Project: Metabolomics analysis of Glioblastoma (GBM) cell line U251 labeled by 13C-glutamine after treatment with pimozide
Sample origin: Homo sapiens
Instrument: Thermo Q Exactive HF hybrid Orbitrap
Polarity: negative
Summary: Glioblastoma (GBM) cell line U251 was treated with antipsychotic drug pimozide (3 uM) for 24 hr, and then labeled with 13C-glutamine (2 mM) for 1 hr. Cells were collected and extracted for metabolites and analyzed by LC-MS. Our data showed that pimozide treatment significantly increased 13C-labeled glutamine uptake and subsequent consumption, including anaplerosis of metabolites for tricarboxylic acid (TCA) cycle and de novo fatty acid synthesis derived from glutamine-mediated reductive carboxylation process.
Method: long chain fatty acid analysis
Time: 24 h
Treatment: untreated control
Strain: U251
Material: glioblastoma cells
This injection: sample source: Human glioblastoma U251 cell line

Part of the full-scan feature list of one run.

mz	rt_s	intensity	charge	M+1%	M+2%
372.276	787	1.3e5	-	-	-
219.176	787	1.3e5	-	-	-
596.298	787	5.2e4	-	-	-
386.292	788	9.0e4	-	-	-
459.333	788	1.2e5	-	-	-
473.348	788	9.2e4	1	34	-
387.289	788	5.3e4	-	-	-
255.197	788	2.4e5	1	18	-
360.268	788	7.6e4	-	-	-
532.302	789	6.5e4	-	-	-
552.499	789	5.0e4	-	-	-
511.324	789	2.2e5	-	-	-
259.119	789	6.1e4	-	-	-
578.346	789	9.8e4	-	-	-
478.331	789	9.3e4	1	31	-
684.404	789	5.9e4	-	-	-
327.127	789	3.1e5	-	-	-
532.341	789	1.8e5	1	34	-
377.193	789	1.7e5	-	-	-
196.026	789	1.6e5	-	-	-
403.164	789	1.4e5	-	-	-
501.268	789	1.3e5	1	43	-
245.103	789	8.4e4	-	-	-
323.187	789	8.3e4	-	-	-
381.301	789	5.4e4	-	-	-
379.247	789	5.1e4	-	-	-
319.230	789	5.0e4	-	-	-
437.247	789	1.5e5	-	-	-
462.296	789	1.4e5	1	25	-
559.396	789	9.0e4	1	43	-
444.276	789	7.7e4	-	-	-
439.243	789	6.3e4	-	-	-
473.209	789	5.8e4	-	-	-
289.129	789	5.1e4	-	-	-
273.098	789	5.1e4	-	-	-
285.244	789	2.6e5	1	22	-
391.208	789	1.5e5	1	27	-
354.219	789	1.0e5	-	-	-
257.103	789	7.4e4	-	-	-
287.113	789	5.4e4	-	-	-
265.148	789	5.2e4	-	-	-
345.155	789	5.2e4	-	-	-
315.145	789	5.0e4	-	-	-
477.393	789	3.3e5	1	30	-
312.180	789	1.4e5	-	-	-
571.351	789	1.3e5	1	38	43
629.480	789	1.3e5	1	51	-
544.277	789	1.1e5	-	-	-
773.390	789	8.3e4	-	-	-
328.129	789	8.2e4	-	-	-
389.149	790	1.1e5	-	-	-
606.378	790	7.5e4	-	-	-
363.177	790	6.1e4	-	-	-
459.195	790	6.1e4	-	-	-
231.088	790	5.7e4	-	-	-
231.215	790	1.6e5	-	-	-
425.327	790	2.5e5	1	30	-
696.440	790	1.2e5	-	-	-
691.434	790	7.6e4	-	-	-
435.214	790	6.8e4	-	-	-
726.455	790	6.1e4	-	-	-
538.330	790	5.4e4	-	-	-
766.362	790	6.1e4	-	-	-
418.296	790	5.8e4	-	-	-
207.007	790	5.6e4	-	-	-
369.038	790	5.3e4	-	-	-
356.130	791	1.1e5	-	-	-
271.020	791	5.2e4	-	-	-
206.484	791	7.3e4	-	-	-
716.453	791	1.3e5	1	49	-
419.338	791	1.0e5	-	-	-
501.392	791	8.0e4	1	45	-
490.330	791	7.3e4	-	-	-
388.307	791	5.6e4	-	-	-
192.990	791	5.3e4	-	-	-
430.299	791	5.1e4	-	-	-
402.323	791	5.1e4	-	-	-
712.441	791	5.0e4	-	-	-
479.410	791	1.3e5	1	39	-
405.323	791	9.5e4	-	-	-
336.180	791	8.4e4	-	-	-
344.932	791	6.4e4	-	-	-
401.004	791	5.9e4	1	34	-
678.438	791	5.7e4	-	-	-
279.214	791	7.2e4	-	-	-
351.127	791	1.2e5	1	33	-
375.183	791	5.3e4	-	-	-
311.259	792	5.4e4	-	-	-
514.386	792	8.0e4	-	-	-
313.239	792	5.3e4	-	-	-
415.207	792	5.1e4	-	-	-
634.410	792	4.9e4	-	-	-
504.414	792	1.2e5	-	-	-
401.193	792	1.2e5	1	15	-
396.313	792	8.7e4	-	-	-
620.396	792	8.4e4	-	-	-
419.302	792	7.5e4	-	-	-
605.479	792	5.7e4	1	29	-
695.037	792	5.1e4	-	-	-
212.998	792	5.0e4	-	-	-
297.207	792	3.3e5	1	18	-
525.392	792	1.3e5	1	43	-
633.034	792	5.3e4	-	-	-
469.030	792	5.1e4	-	-	-
200.999	792	5.1e4	-	-	-
309.191	792	7.3e4	-	-	-
320.193	793	1.3e5	-	-	-
380.130	793	8.2e4	-	-	-
462.206	793	6.7e4	-	-	-
427.164	793	5.4e4	-	-	-
255.215	793	9.4e4	-	-	-
387.177	793	6.5e4	-	-	-
497.395	793	5.2e4	-	-	-
455.269	793	2.8e5	1	27	-
285.207	793	5.9e4	-	-	-
629.480	794	8.4e4	1	48	-
397.334	794	9.2e4	-	-	-
451.343	794	5.2e4	-	-	-
283.228	794	2.0e5	1	20	-
387.276	794	5.6e4	-	-	-
579.377	795	7.1e4	1	35	-
433.354	795	5.6e4	-	-	-
413.291	795	3.0e5	-	-	-
420.276	795	1.1e5	-	-	-
413.247	795	9.3e4	1	26	35
565.360	795	8.6e4	1	34	-
547.306	795	8.7e4	-	-	-
381.263	795	5.8e4	-	-	-
557.307	795	1.0e5	-	-	-
367.248	795	9.2e4	-	-	-
414.295	795	8.4e4	1	35	-
399.276	796	3.3e5	1	25	-
338.209	796	3.1e5	-	-	-
543.318	796	4.9e4	-	-	-
551.318	796	9.1e4	-	-	-
199.134	796	9.7e4	-	-	-
215.129	796	5.4e4	-	-	-
585.342	796	2.4e5	-	-	-
550.315	796	2.9e5	-	-	-
257.182	797	3.0e5	1	8	-
438.267	797	5.2e4	-	-	-
586.346	797	7.4e4	-	-	-
511.360	797	7.2e4	1	42	-
356.263	797	6.2e4	-	-	-
369.302	797	1.8e5	-	-	-
459.333	797	6.7e4	-	-	-
473.349	797	5.0e4	-	-	-
731.341	798	9.3e4	1	40	-
570.321	798	5.4e4	1	44	-
393.233	798	6.6e4	-	-	-
717.326	798	8.5e4	1	37	-
239.202	799	2.0e5	1	18	-
713.355	799	1.1e5	1	39	-
714.437	799	5.4e4	1	45	-
508.378	799	2.1e5	1	29	-
522.393	799	1.0e5	1	33	-
491.295	800	7.4e4	-	-	-
478.331	800	2.0e5	1	31	-
461.350	801	6.4e4	-	-	-
447.333	801	1.0e5	-	-	-
339.273	801	9.7e4	-	-	-
567.291	802	1.3e5	1	38	15
285.207	802	1.1e5	1	20	-
543.245	802	1.0e5	1	38	40
621.264	802	9.3e4	-	-	-
625.207	802	6.7e4	1	46	-
597.302	802	6.7e4	1	44	-
234.011	802	2.4e5	-	-	-
570.265	802	1.1e5	1	39	-
535.305	802	1.8e5	1	32	-
723.375	802	6.6e4	-	-	-
375.239	802	1.4e5	1	22	-
566.386	802	7.7e4	1	36	-
490.294	802	5.9e4	-	-	-
499.294	803	1.1e5	-	-	-
461.326	803	5.9e4	1	40	-
694.476	803	6.3e4	-	-	-
680.456	804	1.1e5	1	42	-
443.301	804	6.2e4	-	-	-
381.232	805	5.6e4	-	-	-
397.243	806	1.5e5	1	26	-
449.292	806	8.2e4	1	34	-
312.245	806	4.9e4	-	-	-
463.308	806	6.3e4	1	38	-
632.395	806	1.4e5	1	43	-
368.318	806	5.5e4	-	-	-
401.291	806	1.5e5	1	27	-
387.276	806	1.5e5	-	-	-
444.312	807	8.6e4	1	39	-
788.437	807	6.0e4	-	-	-
396.276	807	5.1e4	-	-	-
735.467	807	2.8e5	-	-	-
323.260	808	1.1e5	-	-	-
626.342	808	1.3e5	-	-	-
738.459	808	6.5e4	1	44	-
736.470	808	8.0e4	-	-	-
403.195	808	1.1e5	1	27	-
391.250	808	1.6e5	1	24	-
543.320	808	8.8e4	1	28	-
405.265	808	8.4e4	1	31	-
650.410	808	6.2e4	-	-	-
511.302	809	1.0e5	1	29	-
692.454	810	2.4e5	1	37	-
557.334	810	1.5e5	1	31	-
422.207	810	5.5e4	-	-	-
387.157	810	3.3e5	1	25	-
199.134	810	1.8e5	1	10	-
215.129	810	7.6e4	-	-	-
313.239	810	7.4e4	-	-	-
374.986	811	1.7e5	-	-	-
410.944	811	1.4e5	-	-	-
489.192	811	8.6e4	1	34	-
326.987	811	7.4e4	-	-	-
479.119	811	6.7e4	-	-	-
421.203	811	2.2e5	-	-	-
372.276	811	2.1e5	1	22	14
404.953	811	2.1e5	-	-	-
379.289	811	1.2e5	-	-	-
393.305	811	1.0e5	-	-	-
365.250	811	1.8e5	1	23	38
255.233	811	1.7e5	1	20	-
439.126	811	1.3e5	-	-	-
679.412	811	6.6e4	-	-	-
285.244	811	8.1e4	-	-	-
376.983	811	6.9e4	-	-	-
424.178	812	5.5e4	-	-	-
372.989	813	2.5e5	-	-	-
717.450	813	6.7e4	-	-	-
445.354	813	6.0e4	-	-	-
242.221	813	5.0e4	-	-	-
370.992	813	1.7e5	1	16	-
385.010	813	1.2e5	-	-	-
431.339	813	8.1e4	-	-	-
387.005	813	1.7e5	-	-	-
185.119	813	1.1e5	-	-	-
558.358	813	9.9e4	1	31	-
327.291	814	8.5e4	-	-	-
463.307	815	2.9e5	1	31	7
508.341	815	1.2e5	1	32	-
443.301	815	7.3e4	1	29	-
680.457	816	8.1e4	-	-	-
413.291	816	1.0e5	1	24	-
646.412	816	6.8e4	1	42	-
357.265	816	6.5e4	-	-	-
399.276	817	1.2e5	-	-	-
371.281	817	8.9e4	-	-	-
397.221	817	5.8e4	-	-	-
375.240	817	7.0e4	-	-	-
264.161	818	1.5e5	1	20	-
719.571	818	7.2e4	-	-	-
596.394	818	1.9e5	1	34	-
349.275	818	1.2e5	1	26	-
439.307	818	8.0e4	1	32	-
534.394	818	7.8e4	1	37	-
610.411	818	1.0e5	1	38	-
412.307	818	1.1e5	-	-	-
501.319	818	1.3e5	1	31	-
401.291	818	8.8e4	-	-	-
387.276	818	8.4e4	-	-	-
479.335	819	1.3e5	1	32	-
515.334	819	8.4e4	-	-	-
311.259	819	6.9e4	-	-	-
347.260	819	5.5e4	-	-	-
289.217	819	1.0e5	-	-	-
367.232	820	5.0e4	-	-	-
327.254	820	7.4e4	-	-	-
414.268	820	8.0e4	-	-	-
231.088	820	5.4e4	-	-	-
433.213	820	5.3e4	-	-	-
655.552	820	9.9e4	1	45	-
205.010	820	6.7e4	-	-	-
259.237	820	5.3e4	-	-	-
543.296	821	1.7e5	1	35	-
477.344	821	5.9e4	-	-	-
703.039	821	5.1e4	-	-	-
299.223	821	2.8e5	1	19	-
413.328	821	1.3e5	-	-	-
353.143	821	8.5e4	-	-	-
529.424	821	8.1e4	-	-	-
245.103	821	6.5e4	-	-	-
415.164	821	6.0e4	-	-	-
529.280	821	2.2e5	1	36	-
489.252	821	1.3e5	-	-	-
623.419	821	1.1e5	-	-	-
358.949	821	9.2e4	-	-	-
370.297	821	9.1e4	-	-	-
364.939	821	7.4e4	-	-	-
188.999	821	5.9e4	-	-	-
479.361	821	2.7e5	1	27	-
257.231	821	1.6e5	-	-	-
438.342	821	1.5e5	1	36	-
365.233	821	5.4e4	-	-	-
365.025	821	4.9e4	-	-	-
452.323	821	3.0e5	1	26	-
403.204	821	9.8e4	1	19	-
180.990	821	6.5e4	-	-	-
485.330	821	6.2e4	-	-	-
681.022	821	5.3e4	-	-	-
265.011	821	5.3e4	-	-	-
360.945	821	1.8e5	-	-	-
301.011	821	7.4e4	-	-	-
606.379	821	7.0e4	-	-	-
274.996	821	6.8e4	-	-	-
228.991	821	6.7e4	-	-	-
211.001	821	6.6e4	-	-	-
421.957	821	5.4e4	-	-	-
624.422	821	5.3e4	-	-	-
429.179	822	6.2e4	-	-	-
389.189	822	5.5e4	-	-	-
443.302	822	1.6e5	1	31	-
355.286	822	1.5e5	-	-	-
625.338	822	9.1e4	-	-	-
457.317	822	9.4e4	-	-	-
244.987	822	5.8e4	-	-	-
239.015	822	5.4e4	-	-	-
253.011	822	5.7e4	-	-	-
582.158	823	5.9e4	-	-	-
351.203	823	5.8e4	-	-	-
419.338	824	3.3e5	1	27	-
285.244	824	2.2e5	1	20	-
255.088	824	7.1e4	-	-	-
469.031	824	6.4e4	-	-	-
254.990	824	5.1e4	-	-	-
289.130	824	4.9e4	-	-	-
393.305	824	3.1e5	-	-	-
403.197	824	9.1e4	-	-	-
568.371	824	5.4e4	-	-	-
379.289	824	2.6e5	1	22	-
299.259	824	2.4e5	1	20	-
196.026	824	1.5e5	-	-	-
429.196	824	1.0e5	-	-	-
559.306	824	8.6e4	1	41	-
381.296	824	8.2e4	-	-	-
395.316	824	7.7e4	-	-	-
667.535	824	7.1e4	1	43	-
321.244	824	2.9e5	1	21	-
541.350	824	6.7e4	-	-	-
325.275	824	5.8e4	-	-	-
548.380	824	5.7e4	-	-	-
585.503	824	5.0e4	-	-	-
283.021	824	5.0e4	-	-	-
243.124	824	4.9e4	-	-	-
394.307	824	5.6e4	-	-	-
253.145	824	5.1e4	-	-	-
583.495	824	2.1e5	-	-	-
255.234	824	1.6e5	-	-	-
362.941	824	1.5e5	-	-	-
397.334	824	1.2e5	1	22	-
358.995	824	1.0e5	-	-	-
211.098	824	6.3e4	-	-	-
412.193	824	5.8e4	-	-	-
273.098	824	5.4e4	-	-	-
199.098	824	5.2e4	-	-	-
584.499	825	8.4e4	-	-	-
409.278	825	9.3e4	-	-	-
309.244	825	1.5e5	1	23	-
465.359	825	9.7e4	1	38	-
479.376	826	1.2e5	-	-	-
571.495	826	8.1e4	1	43	-
718.470	826	1.1e5	-	-	-
255.222	826	5.8e4	-	-	-
343.249	826	5.9e4	-	-	-
309.205	826	7.3e4	-	-	-
287.223	827	5.9e4	-	-	-
323.221	827	5.0e4	-	-	-
310.239	827	5.5e4	-	-	-
450.309	828	6.9e4	-	-	-
423.289	828	1.9e5	-	-	-
430.318	828	2.0e5	-	-	-
383.317	828	7.9e4	1	39	-
439.307	829	3.1e5	1	27	-
580.341	829	2.9e5	-	-	-
581.344	830	1.1e5	1	20	-
403.307	831	6.7e4	-	-	-
271.228	831	8.5e4	-	-	-
494.362	831	9.2e4	1	40	-
382.146	832	5.2e4	-	-	-
279.233	832	4.9e4	-	-	-
321.205	832	2.2e5	1	19	-
257.230	832	1.1e5	-	-	-
325.275	832	8.7e4	1	23	-
299.223	832	2.2e5	-	-	-
534.357	832	2.1e5	1	30	-
335.221	832	1.5e5	1	23	-
584.301	832	6.8e4	1	36	-
641.538	833	1.8e5	1	44	16
477.344	833	8.5e4	1	30	-
450.308	833	9.7e4	1	26	-
423.289	833	3.2e5	1	26	-
462.323	833	8.9e4	1	38	-
387.312	834	1.8e5	-	-	-
413.338	834	6.4e4	-	-	-
337.288	834	7.7e4	-	-	-
423.258	834	7.4e4	1	29	-
613.338	834	6.5e4	-	-	-
399.028	834	6.0e4	-	-	-
323.260	834	1.2e5	1	25	-
576.332	835	4.9e4	-	-	-
511.304	835	2.6e5	1	29	-
477.261	835	6.5e4	1	39	-
